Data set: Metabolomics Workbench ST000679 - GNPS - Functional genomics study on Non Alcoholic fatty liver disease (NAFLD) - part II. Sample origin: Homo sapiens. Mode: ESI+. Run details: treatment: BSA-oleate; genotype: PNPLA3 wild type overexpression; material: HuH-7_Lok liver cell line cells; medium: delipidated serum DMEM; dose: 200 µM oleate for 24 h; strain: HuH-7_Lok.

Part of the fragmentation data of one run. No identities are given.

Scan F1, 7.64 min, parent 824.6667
mass = 683.598, 813.684, 184.073, 776.598, 652.608
rel. int. = 100, 26, 18, 7, 4

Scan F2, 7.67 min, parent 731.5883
mass = 731.577, 339.292, 340.294, 590.554, 393.301, 392.292, 311.261, 184.076, 312.257, 421.326, 420.335, 313.283, 419.313, 312.273, 418.315, 420.311, 307.297, 601.541, 463.297, 341.303, 314.276, 295.320, 466.326, 342.317, 713.589, 572.536, 265.254, 589.543, 713.564, 308.300, 391.283
rel. int. = 100, 15, 14, 10, 8, 8, 4, 2, 2, 2, 2, 2, 1, 1, 1, 1, 1, 1, 1, 1, 1, 1, 1, 1, 1, 1, 1, 1, 1, 1, 1

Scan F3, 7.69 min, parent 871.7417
mass = 813.688, 184.073, 871.740
rel. int. = 100, 17, 15

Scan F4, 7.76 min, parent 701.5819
mass = 701.586, 59.063, 603.541, 641.537, 495.273, 377.253, 666.596, 303.223, 184.069
rel. int. = 100, 11, 3, 2, 2, 1, 1, 1, 1

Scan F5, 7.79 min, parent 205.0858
mass = 149.025, 122.943, 205.084, 163.964, 121.037, 65.040, 121.026, 84.996, 188.098, 188.001, 98.977, 103.007
rel. int. = 100, 12, 7, 7, 5, 4, 4, 3, 3, 3, 3, 3

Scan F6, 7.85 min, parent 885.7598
mass = 827.702, 885.766, 184.073, 607.464, 661.609, 317.109, 825.641, 826.567, 666.596
rel. int. = 100, 22, 15, 5, 4, 3, 2, 2, 2

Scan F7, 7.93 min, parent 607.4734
mass = 607.474, 495.270, 551.320, 589.577, 439.197, 589.511, 383.141, 313.270, 589.539, 337.291, 589.609, 551.350, 327.293, 236.237, 439.229, 237.245, 327.082, 577.524, 263.246, 339.278, 571.558, 266.262, 264.260
rel. int. = 100, 26, 17, 13, 9, 9, 5, 4, 3, 3, 3, 3, 2, 2, 2, 2, 1, 1, 1, 1, 1, 1, 1

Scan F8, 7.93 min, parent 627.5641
mass = 550.494, 356.289, 354.273, 355.286, 353.271, 339.288, 328.258, 327.254, 382.302, 381.299, 609.603, 549.496, 610.525, 625.526, 617.530, 265.256, 535.485, 617.505, 271.239, 237.217, 363.324, 59.062, 289.260
rel. int. = 100, 75, 64, 59, 39, 38, 36, 33, 29, 18, 11, 9, 9, 6, 5, 5, 5, 5, 5, 5, 4, 4, 4

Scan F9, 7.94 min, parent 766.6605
mass = 766.656, 625.521, 264.269, 586.591, 339.290, 236.237, 588.603, 604.601, 749.514, 574.593, 467.372, 340.354, 493.382
rel. int. = 100, 40, 13, 5, 3, 2, 2, 2, 1, 1, 1, 1, 1

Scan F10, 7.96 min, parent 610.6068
mass = 575.507, 339.289, 311.259, 610.612, 313.271, 592.592, 577.522, 337.277, 355.070, 592.555, 593.498, 59.064, 593.533, 237.217, 354.333, 326.319
rel. int. = 100, 52, 39, 34, 22, 15, 13, 10, 7, 5, 5, 3, 3, 3, 2, 2

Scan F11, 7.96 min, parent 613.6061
mass = 578.521, 313.272, 314.276, 340.292, 339.288, 596.532, 577.519, 580.100, 265.252, 266.255, 239.236, 240.239, 257.247, 576.681, 312.265
rel. int. = 100, 65, 64, 63, 60, 12, 8, 4, 4, 3, 3, 3, 2, 2, 2

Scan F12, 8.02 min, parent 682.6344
mass = 665.461, 682.628, 609.403, 664.626, 553.335, 497.275, 496.275, 552.328, 88.112, 608.394, 646.620, 383.297, 441.217, 604.539, 339.289
rel. int. = 100, 55, 23, 17, 13, 11, 8, 7, 7, 6, 6, 4, 3, 2, 2

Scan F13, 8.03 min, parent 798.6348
mass = 798.637, 780.675, 739.564, 657.583, 618.622, 278.284, 439.344, 593.591, 636.621, 600.603, 184.073, 391.288, 615.552, 264.271, 493.383, 763.632, 549.493, 602.614, 467.379, 296.298, 657.648, 739.487, 185.079, 265.270, 465.350, 493.407
rel. int. = 100, 19, 14, 13, 8, 4, 2, 2, 2, 2, 1, 1, 1, 1, 1, 1, 1, 1, 1, 1, 1, 1, 1, 1, 1, 1

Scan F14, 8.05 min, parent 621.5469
mass = 603.567, 339.291, 621.551, 236.238, 237.241, 585.582, 265.255, 262.254, 263.257, 529.500, 254.248, 573.579, 264.268
rel. int. = 100, 77, 73, 17, 11, 10, 6, 3, 3, 3, 2, 2, 2

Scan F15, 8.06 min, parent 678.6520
mass = 678.655, 379.288, 381.302, 59.062, 661.450, 601.526, 643.550, 339.287, 355.295, 340.293, 184.075, 661.580, 660.611, 602.577, 661.535, 353.267, 341.295, 580.525, 378.308, 197.081, 660.643, 643.578, 291.242, 602.610, 601.487, 291.227, 236.226, 198.083, 661.600, 377.298, 191.179, 407.337, 407.304, 642.610, 149.125, 177.113
rel. int. = 100, 9, 8, 7, 5, 5, 4, 3, 3, 3, 2, 2, 2, 2, 2, 2, 2, 2, 2, 2, 1, 1, 1, 1, 1, 1, 1, 1, 1, 1, 1, 1, 1, 1, 1, 1

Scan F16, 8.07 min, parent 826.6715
mass = 826.672, 685.614, 767.613, 184.073, 643.618, 808.693, 766.613
rel. int. = 100, 39, 12, 5, 5, 2, 1

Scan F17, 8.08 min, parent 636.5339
mass = 313.275, 601.523, 618.617, 619.539, 341.305, 363.290, 339.292, 289.255, 603.541, 271.243, 264.272, 337.275, 311.272, 367.280, 619.419, 261.219, 59.062, 618.659, 239.240, 191.174, 205.194, 177.165, 243.210, 619.503, 619.585, 145.102, 159.117, 335.262, 600.573
rel. int. = 100, 69, 41, 28, 22, 21, 20, 20, 15, 12, 10, 9, 7, 6, 4, 4, 4, 3, 3, 3, 3, 3, 3, 3, 2, 2, 2, 2, 2

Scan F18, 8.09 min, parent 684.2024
mass = 684.207, 429.092, 341.018, 355.069, 221.084, 281.053, 207.032, 266.999, 400.987, 147.064, 324.985, 295.105, 489.058, 475.002, 445.126, 73.047
rel. int. = 100, 28, 18, 13, 5, 3, 2, 2, 2, 1, 1, 1, 1, 1, 1, 1

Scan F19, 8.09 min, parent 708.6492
mass = 708.656, 88.113, 663.462, 607.393, 184.075, 88.077, 593.536, 648.467, 339.292, 495.263, 621.600, 551.327, 336.196, 602.591, 551.353, 114.096, 603.581, 690.641, 648.506, 643.527, 185.077, 691.509, 673.417, 673.538, 100.114, 308.161, 495.282, 439.201, 191.119, 690.692, 691.467, 673.632, 551.308
rel. int. = 100, 33, 14, 10, 6, 5, 3, 3, 3, 3, 3, 2, 2, 2, 2, 2, 2, 2, 2, 2, 1, 1, 1, 1, 1, 1, 1, 1, 1, 1, 1, 1, 1

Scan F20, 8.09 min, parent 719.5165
mass = 659.495, 321.213, 578.523, 377.232, 604.532, 604.565, 603.464, 628.611, 618.606, 347.232, 599.482, 577.532
rel. int. = 100, 68, 9, 8, 3, 3, 3, 3, 3, 3, 2, 2

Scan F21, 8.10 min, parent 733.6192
mass = 313.275, 314.278, 421.329, 184.073, 592.581, 420.325, 88.113, 628.604, 185.078, 436.290, 591.574, 336.340, 437.284, 646.631, 715.610
rel. int. = 100, 78, 73, 65, 63, 59, 20, 14, 10, 7, 7, 6, 5, 5, 4

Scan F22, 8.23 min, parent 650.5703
mass = 341.306, 615.535, 632.624, 327.290, 633.549, 275.239, 349.278, 632.557, 257.227, 289.251, 614.601, 285.284, 191.179, 363.290, 271.243, 159.117, 133.099, 267.263, 205.189, 121.100, 264.268, 266.274, 372.320
rel. int. = 100, 42, 32, 20, 17, 16, 13, 8, 8, 4, 4, 4, 4, 4, 4, 3, 2, 2, 2, 2, 2, 2, 2

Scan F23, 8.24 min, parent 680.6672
mass = 663.458, 607.393, 551.332, 495.266, 680.670, 439.203
rel. int. = 100, 32, 23, 21, 7, 4

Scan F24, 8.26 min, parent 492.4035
mass = 102.129, 492.406, 149.021, 391.293, 475.197, 411.107, 475.294, 60.085, 397.085, 149.061
rel. int. = 100, 68, 8, 7, 6, 5, 5, 3, 3, 2

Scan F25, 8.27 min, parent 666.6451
mass = 631.559, 649.570, 648.629, 342.309, 341.301, 364.293, 340.293, 365.298, 343.311, 367.286, 339.290, 363.289, 395.317, 366.310, 290.258, 289.253, 575.505, 393.333, 59.062, 313.273, 629.553, 381.298, 291.261, 272.248, 589.524, 314.279, 630.551, 271.243, 630.619, 392.327, 551.502, 300.287
rel. int. = 100, 39, 23, 23, 21, 17, 16, 16, 15, 10, 9, 9, 6, 5, 5, 3, 3, 3, 3, 3, 3, 3, 3, 3, 3, 2, 2, 2, 2, 2, 2, 2

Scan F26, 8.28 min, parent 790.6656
mass = 790.663, 184.073, 605.551, 649.514, 732.560, 491.371, 493.387, 730.538, 649.598, 773.672, 773.623, 575.505, 732.592, 747.516, 185.077, 164.013, 601.527
rel. int. = 100, 18, 13, 12, 5, 5, 2, 1, 1, 1, 1, 1, 1, 1, 1, 1, 1

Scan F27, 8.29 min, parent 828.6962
mass = 687.630, 810.682, 648.630, 630.618
rel. int. = 100, 10, 3, 3

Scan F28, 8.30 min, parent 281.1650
mass = 151.028, 150.026, 149.023, 281.165, 207.092, 206.089, 205.087, 122.030, 121.029
rel. int. = 100, 84, 62, 24, 20, 7, 4, 4, 3

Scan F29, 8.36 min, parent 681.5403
mass = 664.459, 681.545, 608.396, 552.332, 496.268, 495.265, 551.331, 663.654, 607.395, 440.212
rel. int. = 100, 29, 28, 19, 14, 7, 5, 3, 3, 3

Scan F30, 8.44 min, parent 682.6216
mass = 382.304, 383.307, 605.542, 381.298, 665.461, 604.540, 665.565, 265.252, 609.399, 266.256, 59.062, 553.334, 603.542, 496.275
rel. int. = 100, 77, 71, 52, 18, 9, 7, 5, 4, 4, 4, 3, 3, 2

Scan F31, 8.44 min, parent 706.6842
mass = 706.682, 59.063, 630.618, 648.628, 264.269, 184.073, 704.432, 605.600
rel. int. = 100, 25, 12, 3, 2, 2, 2, 1

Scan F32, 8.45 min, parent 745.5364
mass = 604.536, 685.502, 345.211, 644.588, 644.614, 603.535, 630.553, 685.404, 685.463, 97.075, 663.530, 602.586
rel. int. = 100, 29, 19, 13, 8, 7, 6, 6, 4, 3, 3, 2

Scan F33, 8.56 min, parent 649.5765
mass = 631.621, 264.269, 613.610, 265.272, 262.253, 263.257, 367.321, 339.290, 601.614, 282.279
rel. int. = 100, 15, 12, 11, 9, 7, 4, 4, 2, 2

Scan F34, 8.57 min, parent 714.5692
mass = 714.562, 575.506, 415.286, 443.319, 417.299, 441.304, 697.550, 179.067, 551.500, 105.033, 646.599, 625.614, 679.566, 697.587, 397.312, 436.345, 655.584, 379.299, 389.272, 656.650, 219.217, 265.251, 573.494
rel. int. = 100, 23, 16, 16, 5, 3, 1, 1, 1, 1, 1, 1, 1, 1, 1, 1, 1, 1, 1, 1, 1, 1, 1

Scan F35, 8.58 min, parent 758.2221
mass = 758.226, 281.052, 503.110, 429.090, 341.019, 415.039, 355.073, 221.085, 147.065, 184.073, 207.032, 326.966, 267.001, 295.105, 741.207
rel. int. = 100, 16, 12, 9, 7, 6, 5, 3, 2, 2, 1, 1, 1, 1, 1

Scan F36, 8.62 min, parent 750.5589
mass = 750.561, 88.112, 651.647, 633.647, 645.635, 690.514, 650.646, 633.625, 432.343, 748.153, 102.125, 644.639
rel. int. = 100, 10, 4, 2, 1, 1, 1, 1, 1, 1, 1, 1

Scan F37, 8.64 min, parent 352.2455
mass = 74.098, 352.250, 335.292, 279.102, 335.218, 198.125, 86.095, 84.077
rel. int. = 100, 51, 5, 5, 4, 3, 3, 2

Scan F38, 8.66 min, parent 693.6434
mass = 658.587, 676.596, 341.306, 392.325, 342.309, 391.323, 368.325, 367.321, 339.290, 394.339, 340.294, 318.288, 420.360, 366.310, 393.337, 313.274, 317.284, 365.306, 419.354, 578.521, 415.274, 314.273
rel. int. = 100, 26, 12, 12, 10, 8, 7, 6, 5, 4, 4, 3, 3, 3, 3, 3, 3, 2, 2, 2, 2, 2

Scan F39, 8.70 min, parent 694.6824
mass = 694.678, 395.317, 579.534, 659.589, 603.537, 677.599, 59.062, 342.310, 392.325, 393.327, 341.306, 343.313, 618.619, 575.509, 423.348, 391.325, 318.286, 676.658, 319.292, 300.277, 317.287, 381.304, 636.627, 265.253, 617.552, 692.464, 658.590, 299.275, 264.268, 409.335
rel. int. = 100, 39, 29, 24, 18, 15, 13, 9, 7, 6, 5, 5, 4, 4, 4, 4, 3, 2, 1, 1, 1, 1, 1, 1, 1, 1, 1, 1, 1, 1

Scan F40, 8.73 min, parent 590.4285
mass = 590.432, 573.412, 291.227, 247.209, 573.507, 177.114, 573.372, 89.066, 121.071, 149.103, 147.085, 133.089, 209.107, 177.105, 59.064, 447.265, 253.140, 250.198
rel. int. = 100, 24, 6, 6, 6, 5, 4, 2, 2, 1, 1, 1, 1, 1, 1, 1, 1, 1
